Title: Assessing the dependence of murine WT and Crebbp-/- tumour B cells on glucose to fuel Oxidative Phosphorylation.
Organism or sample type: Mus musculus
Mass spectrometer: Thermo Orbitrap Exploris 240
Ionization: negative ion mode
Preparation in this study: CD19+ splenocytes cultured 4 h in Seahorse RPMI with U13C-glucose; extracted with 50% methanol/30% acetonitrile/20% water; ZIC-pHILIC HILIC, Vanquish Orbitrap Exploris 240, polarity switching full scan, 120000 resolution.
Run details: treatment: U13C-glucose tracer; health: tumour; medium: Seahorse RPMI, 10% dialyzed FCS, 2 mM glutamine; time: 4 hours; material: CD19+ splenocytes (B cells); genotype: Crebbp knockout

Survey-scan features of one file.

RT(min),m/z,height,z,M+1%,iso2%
7.18,165.019,4.8e5,1,10,-
7.18,310.078,2.3e5,1,16,-
7.18,259.091,1.3e5,-,-,-
7.18,292.067,1.2e5,-,-,-
7.18,216.018,6.7e4,-,-,-
7.18,366.162,6.5e4,-,-,-
7.18,211.001,6.2e4,-,-,-
7.18,158.045,4.7e4,-,-,-
7.18,298.114,3.9e4,-,-,-
7.18,348.087,3.8e4,-,-,-
7.18,540.227,3.6e4,-,-,-
7.20,292.016,5.1e5,1,6,7
7.20,329.139,2.0e5,1,11,-
7.20,307.095,1.9e5,1,16,-
7.20,369.993,4.4e4,-,-,-
7.21,303.131,2.2e5,-,-,-
7.21,72.009,7.7e4,-,-,-
7.21,562.209,3.6e4,-,-,-
7.23,220.050,1.8e5,-,-,-
7.23,222.047,7.0e4,-,-,-
7.23,445.005,4.8e4,-,-,-
7.23,202.061,4.7e4,-,-,-
7.23,263.067,4.6e4,-,-,-
7.24,179.035,4.0e4,-,-,-
7.26,396.164,3.7e5,1,9,-
7.26,367.027,2.4e5,1,13,-
7.26,607.252,1.6e5,-,-,-
7.26,167.066,1.6e5,-,-,-
7.26,136.096,7.0e4,-,-,-
7.26,239.060,4.5e4,-,-,-
7.26,500.138,4.2e4,-,-,-
7.28,129.019,7.3e5,1,6,-
7.28,191.020,6.4e5,-,-,-
7.28,355.182,4.7e5,1,8,-
7.28,371.160,3.3e5,-,-,-
7.28,105.038,2.7e5,-,-,-
7.28,248.072,2.0e5,-,-,-
7.28,289.050,1.9e5,-,-,-
7.28,209.030,1.8e5,-,-,-
7.28,123.048,1.2e5,-,-,-
